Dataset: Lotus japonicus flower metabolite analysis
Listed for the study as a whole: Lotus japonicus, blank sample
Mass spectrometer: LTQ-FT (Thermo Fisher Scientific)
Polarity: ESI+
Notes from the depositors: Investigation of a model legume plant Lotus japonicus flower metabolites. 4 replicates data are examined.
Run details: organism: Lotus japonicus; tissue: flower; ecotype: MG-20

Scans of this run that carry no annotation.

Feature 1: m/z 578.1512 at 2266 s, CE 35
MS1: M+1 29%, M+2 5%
{213.2496, 5.9%}, {287.0856, 17.5%}, {415.2623, 22.0%}, {416.2183, 9.3%}, {425.0017, 7.4%}, {426.0663, 26.7%}, {427.0650, 10.0%}, {431.2363, 5.4%}, {432.9482, 100.0%}, {496.6008, 5.3%}
{534.9103, 8.1%}, {558.6680, 13.6%}, {559.7803, 9.7%}, {561.0460, 5.6%}

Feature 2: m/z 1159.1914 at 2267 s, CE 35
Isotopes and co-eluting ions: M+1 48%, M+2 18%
{367.0275, 8.1%}, {384.6900, 10.7%}, {482.9419, 30.3%}, {598.9255, 100.0%}, {798.2238, 6.4%}, {877.8033, 6.8%}, {878.5481, 97.4%}, {879.3124, 7.1%}, {976.2209, 8.5%}, {995.3918, 11.9%}
{1138.1770, 13.6%}, {1139.2628, 19.8%}, {1140.3387, 29.8%}, {1141.2456, 6.4%}

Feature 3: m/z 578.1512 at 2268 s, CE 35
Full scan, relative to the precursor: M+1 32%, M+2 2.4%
{213.1195, 13.2%}, {287.1646, 38.1%}, {297.8535, 31.7%}, {415.1357, 53.2%}, {416.0624, 8.9%}, {424.9991, 22.7%}, {426.0287, 81.9%}, {426.9844, 16.2%}, {431.1495, 21.8%}, {432.4180, 25.3%}
{433.1474, 100.0%}, {434.1985, 8.6%}, {558.3474, 12.6%}, {559.4647, 21.9%}

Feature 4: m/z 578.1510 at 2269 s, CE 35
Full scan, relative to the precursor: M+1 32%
{213.1105, 12.1%}, {280.0493, 13.1%}, {280.8240, 10.8%}, {287.1180, 31.9%}, {297.8810, 41.8%}, {415.0892, 32.6%}, {416.1231, 10.4%}, {424.7345, 13.0%}, {425.9936, 55.6%}, {431.0492, 16.7%}
{432.1257, 17.8%}, {433.0047, 100.0%}, {558.3344, 11.4%}, {559.5121, 14.1%}

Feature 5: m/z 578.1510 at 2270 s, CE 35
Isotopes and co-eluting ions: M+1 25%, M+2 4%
{280.8900, 5.8%}, {287.1001, 22.9%}, {297.8786, 18.9%}, {415.2090, 17.4%}, {425.0639, 21.6%}, {426.0593, 62.4%}, {427.0743, 11.3%}, {431.0485, 6.2%}, {433.0603, 100.0%}, {434.0404, 6.2%}
{443.9348, 4.8%}, {457.5215, 6.0%}, {542.2523, 6.5%}, {558.5950, 5.9%}

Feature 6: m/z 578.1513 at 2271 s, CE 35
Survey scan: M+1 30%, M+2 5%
{287.1470, 29.5%}, {297.8167, 17.4%}, {414.1830, 6.9%}, {415.2739, 26.0%}, {424.9770, 21.0%}, {426.0663, 44.9%}, {427.0273, 11.3%}, {430.9648, 17.6%}, {432.9180, 100.0%}, {442.2920, 5.7%}
{443.7076, 6.4%}, {536.5056, 5.9%}, {558.4883, 9.4%}, {559.3055, 19.3%}

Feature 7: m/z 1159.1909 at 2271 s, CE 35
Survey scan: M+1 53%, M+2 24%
{367.0876, 7.3%}, {434.9988, 13.5%}, {482.8929, 33.6%}, {598.9143, 79.4%}, {834.7307, 9.9%}, {878.7179, 100.0%}, {994.4982, 13.5%}, {995.3756, 8.7%}, {1122.0096, 11.6%}, {1123.3473, 8.8%}
{1138.2135, 20.7%}, {1139.3583, 12.5%}, {1140.3704, 7.6%}, {1141.1925, 21.1%}

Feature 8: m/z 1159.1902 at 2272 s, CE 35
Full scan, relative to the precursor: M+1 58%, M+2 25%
{482.9402, 28.3%}, {598.7805, 69.0%}, {636.8092, 15.7%}, {815.3467, 7.9%}, {832.4081, 8.1%}, {876.8253, 20.1%}, {878.5293, 100.0%}, {994.5439, 23.0%}, {996.3303, 13.8%}, {1122.2151, 14.4%}
{1138.3036, 22.1%}, {1139.0385, 19.0%}, {1139.8909, 28.4%}, {1141.0995, 14.6%}

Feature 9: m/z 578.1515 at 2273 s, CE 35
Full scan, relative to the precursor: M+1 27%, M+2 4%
{287.1735, 27.5%}, {297.8832, 6.3%}, {413.2550, 3.2%}, {415.1955, 9.8%}, {424.9548, 12.5%}, {426.0308, 12.3%}, {430.9881, 4.7%}, {433.0092, 100.0%}, {443.1737, 3.0%}, {558.5299, 3.8%}
{559.6954, 5.8%}

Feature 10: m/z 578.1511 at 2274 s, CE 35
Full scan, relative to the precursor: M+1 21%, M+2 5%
{287.1724, 29.4%}, {297.8495, 6.8%}, {415.0557, 14.9%}, {416.2099, 4.2%}, {424.9639, 11.4%}, {425.9384, 7.8%}, {431.0938, 4.5%}, {432.9893, 100.0%}, {558.2324, 3.1%}, {559.5347, 3.3%}

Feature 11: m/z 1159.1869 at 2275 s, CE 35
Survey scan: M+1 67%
{482.8914, 37.2%}, {598.8314, 64.2%}, {637.0276, 42.7%}, {876.7826, 36.0%}, {878.2241, 100.0%}, {878.9304, 68.3%}, {992.8364, 13.7%}, {994.2712, 17.7%}, {1122.4049, 11.4%}, {1123.2030, 12.9%}
{1138.1610, 32.3%}, {1139.1808, 28.9%}, {1140.1866, 28.5%}, {1140.9249, 13.3%}

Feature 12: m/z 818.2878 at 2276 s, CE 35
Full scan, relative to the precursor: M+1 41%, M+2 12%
{235.1873, 8.8%}, {341.1490, 15.3%}, {535.1815, 9.4%}, {536.3375, 19.2%}, {537.8865, 100.0%}, {575.6049, 11.9%}, {636.8625, 10.1%}, {655.0132, 6.9%}, {656.1260, 19.1%}, {686.8612, 10.6%}
{687.8682, 10.4%}, {722.6251, 11.4%}, {798.2502, 7.8%}, {799.1912, 22.6%}

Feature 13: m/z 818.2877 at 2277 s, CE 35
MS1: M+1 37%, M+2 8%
{235.0579, 7.5%}, {341.1570, 22.1%}, {421.2586, 7.7%}, {535.0683, 6.8%}, {536.2933, 10.2%}, {537.7885, 100.0%}, {575.2129, 9.8%}, {686.9288, 6.7%}, {687.9924, 5.7%}, {726.5538, 6.1%}
{728.0568, 5.9%}, {778.2133, 5.8%}, {799.1862, 8.7%}, {800.1908, 7.1%}

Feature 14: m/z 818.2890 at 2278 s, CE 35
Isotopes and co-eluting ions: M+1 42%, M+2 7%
{235.2009, 12.6%}, {323.0464, 10.8%}, {341.2125, 29.7%}, {462.1069, 11.7%}, {536.1935, 19.7%}, {537.4055, 26.6%}, {538.0425, 100.0%}, {575.0718, 17.0%}, {609.1239, 9.8%}, {656.9703, 11.8%}
{677.8322, 11.5%}, {687.2003, 12.9%}, {737.2906, 11.5%}, {781.9657, 17.2%}

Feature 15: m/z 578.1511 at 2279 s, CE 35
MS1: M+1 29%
{287.0362, 27.9%}, {297.9509, 18.1%}, {415.2084, 3.6%}, {424.9488, 4.9%}, {433.0100, 100.0%}

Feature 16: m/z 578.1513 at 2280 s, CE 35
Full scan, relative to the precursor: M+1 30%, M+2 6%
{287.0548, 27.8%}, {298.0187, 26.2%}, {415.1315, 3.9%}, {433.0023, 100.0%}

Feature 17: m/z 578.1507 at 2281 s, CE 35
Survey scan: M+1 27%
{280.7090, 3.5%}, {287.2222, 24.0%}, {297.9400, 66.4%}, {407.1598, 3.7%}, {415.0551, 6.0%}, {424.9823, 12.9%}, {432.9965, 100.0%}

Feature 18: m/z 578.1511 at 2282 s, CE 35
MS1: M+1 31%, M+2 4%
{287.1514, 14.3%}, {297.9489, 100.0%}, {415.1761, 5.7%}, {425.0457, 9.6%}, {426.0577, 4.3%}, {433.0064, 57.6%}

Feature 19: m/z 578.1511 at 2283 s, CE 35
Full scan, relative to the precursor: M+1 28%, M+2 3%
{287.0308, 25.0%}, {298.0069, 100.0%}, {407.2311, 4.4%}, {415.2767, 6.1%}, {424.9881, 8.4%}, {425.9581, 5.8%}, {433.1162, 82.7%}, {533.1320, 4.9%}

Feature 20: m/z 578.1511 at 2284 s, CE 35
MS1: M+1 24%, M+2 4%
{287.1160, 9.3%}, {297.9719, 100.0%}, {407.0650, 5.4%}, {415.1203, 3.5%}, {424.9630, 10.7%}, {425.9916, 7.0%}, {430.9962, 5.8%}, {433.0203, 50.9%}

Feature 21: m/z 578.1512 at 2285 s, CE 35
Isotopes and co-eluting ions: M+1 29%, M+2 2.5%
{287.1036, 8.1%}, {298.0593, 100.0%}, {415.1098, 5.8%}, {424.9736, 6.6%}, {425.8138, 5.1%}, {433.0131, 34.9%}

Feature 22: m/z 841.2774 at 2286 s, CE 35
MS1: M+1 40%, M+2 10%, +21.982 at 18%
{287.0269, 100.0%}, {433.0204, 96.3%}, {695.1127, 3.7%}

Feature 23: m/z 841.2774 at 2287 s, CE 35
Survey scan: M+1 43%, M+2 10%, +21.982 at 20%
{287.0985, 100.0%}, {432.9834, 96.5%}, {694.9714, 4.3%}

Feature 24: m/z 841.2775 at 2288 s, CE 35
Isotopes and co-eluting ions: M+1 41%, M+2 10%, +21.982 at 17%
{287.1104, 100.0%}, {432.9988, 98.8%}, {695.0767, 3.2%}

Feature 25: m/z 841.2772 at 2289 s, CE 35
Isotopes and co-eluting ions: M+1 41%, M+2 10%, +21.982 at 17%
{287.0843, 100.0%}, {433.0294, 97.6%}, {594.8729, 3.3%}, {695.0486, 4.4%}

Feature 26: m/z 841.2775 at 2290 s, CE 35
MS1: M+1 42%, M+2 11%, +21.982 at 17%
{286.9998, 100.0%}, {432.9960, 96.4%}, {695.0031, 4.0%}

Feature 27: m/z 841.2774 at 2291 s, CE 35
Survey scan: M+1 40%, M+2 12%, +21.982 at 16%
{287.0925, 100.0%}, {433.0335, 95.1%}, {594.8864, 3.4%}, {694.9967, 4.2%}

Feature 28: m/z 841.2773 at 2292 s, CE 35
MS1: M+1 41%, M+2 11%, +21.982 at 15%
{287.1215, 100.0%}, {432.9868, 96.1%}, {695.1104, 5.6%}

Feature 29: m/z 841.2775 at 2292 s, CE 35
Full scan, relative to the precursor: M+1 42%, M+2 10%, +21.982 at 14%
{287.0281, 96.0%}, {432.9484, 100.0%}, {694.9282, 7.7%}

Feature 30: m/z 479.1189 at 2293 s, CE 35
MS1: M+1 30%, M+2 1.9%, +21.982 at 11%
{317.0449, 100.0%}, {318.1206, 3.2%}
